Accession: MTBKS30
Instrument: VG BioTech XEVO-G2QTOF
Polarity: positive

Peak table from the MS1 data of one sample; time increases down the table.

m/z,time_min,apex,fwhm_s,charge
109.030,1.08,1.4e2,3,-
383.073,1.08,1.4e2,2,-
172.060,1.08,2.4e2,2,-
188.056,1.08,1.7e2,2,-
143.036,1.09,3.4e2,2,-
357.933,1.09,1.4e2,2,-
160.059,1.10,5.9e2,3,-
128.948,1.10,2.5e2,4,-
259.952,1.10,1.7e2,2,-
396.030,1.10,1.5e2,3,-
145.049,1.10,3.1e2,3,-
204.085,1.10,1.6e2,2,-
224.940,1.10,1.5e2,4,-
172.980,1.10,1.9e2,2,-
131.033,1.10,1.5e2,9,-
366.025,1.11,2.0e2,1,-
335.066,1.11,1.7e2,3,-
464.006,1.11,1.6e2,2,-
174.075,1.11,1.5e2,2,-
150.077,1.11,3.7e2,2,-
138.055,1.11,3.2e2,1,-
335.070,1.11,2.8e2,2,-
101.022,1.11,1.5e2,5,-
198.150,1.12,3.8e2,2,-
351.059,1.12,2.4e2,1,-
193.926,1.12,2.1e2,2,-
100.039,1.12,1.4e2,2,-
143.125,1.12,7.7e2,4,-
381.071,1.12,3.7e2,3,1
160.064,1.12,2.9e2,2,-
275.994,1.12,1.5e2,2,-
157.013,1.12,4.6e2,13,-
241.148,1.12,1.4e2,3,-
198.146,1.13,2.9e2,3,-
202.948,1.13,2.3e2,3,-
230.991,1.13,1.4e2,2,-
161.043,1.13,2.3e2,2,-
175.024,1.13,1.8e2,2,-
150.057,1.13,1.8e2,1,-
307.090,1.13,1.7e2,3,-
85.029,1.13,1.6e2,3,-
174.114,1.13,1.6e2,2,-
141.958,1.14,6.3e2,4,-
344.088,1.14,2.6e2,1,-
143.034,1.14,2.4e2,6,-
275.991,1.14,1.9e2,2,-
396.034,1.15,2.4e2,2,-
146.044,1.15,1.6e2,3,-
171.065,1.15,1.5e2,1,-
202.957,1.15,1.8e2,2,-
202.951,1.16,4.0e2,7,-
146.080,1.16,3.0e2,7,-
244.081,1.16,1.8e2,4,-
162.075,1.16,1.8e2,3,-
172.977,1.17,2.6e2,5,-
210.931,1.17,2.1e2,3,-
142.084,1.17,2.7e2,4,-
179.984,1.17,1.4e2,3,-
246.096,1.18,1.7e2,7,-
275.995,1.18,2.7e2,6,-
174.111,1.18,1.4e2,3,-
128.950,1.19,3.9e2,11,-
277.067,1.19,2.0e2,4,-
206.105,1.19,1.9e2,5,-
193.920,1.19,1.9e2,7,-
261.037,1.19,1.6e2,6,-
171.028,1.19,1.5e2,7,-
210.935,1.19,1.3e2,3,-
152.057,1.22,2.0e2,3,-
118.085,1.22,4.6e2,6,-
124.038,1.22,4.5e2,3,-
174.075,1.22,2.1e2,4,-
259.961,1.22,1.8e2,9,-
263.052,1.22,1.7e2,6,-
116.071,1.22,1.5e2,6,-
337.078,1.22,1.4e2,4,-
256.080,1.23,2.3e2,6,-
128.105,1.23,7.2e2,4,-
135.944,1.23,1.7e2,2,-
335.072,1.23,2.8e2,5,-
138.053,1.23,1.9e2,1,-
198.151,1.23,1.9e2,1,-
134.043,1.23,1.6e2,2,-
157.013,1.24,3.6e2,5,-
198.146,1.24,3.1e2,1,-
229.155,1.24,1.8e2,6,-
146.092,1.25,2.9e2,2,-
124.041,1.25,2.6e2,2,-
130.087,1.25,2.1e2,3,-
113.960,1.25,2.0e2,2,-
111.008,1.25,1.3e2,1,-
148.059,1.25,1.9e2,2,-
144.101,1.25,7.0e2,2,-
129.019,1.25,3.9e2,3,-
110.008,1.25,1.9e2,2,-
136.075,1.25,1.7e2,6,-
160.058,1.26,3.6e2,2,-
277.069,1.26,2.1e2,1,-
193.918,1.26,1.6e2,2,-
244.088,1.26,1.6e2,1,-
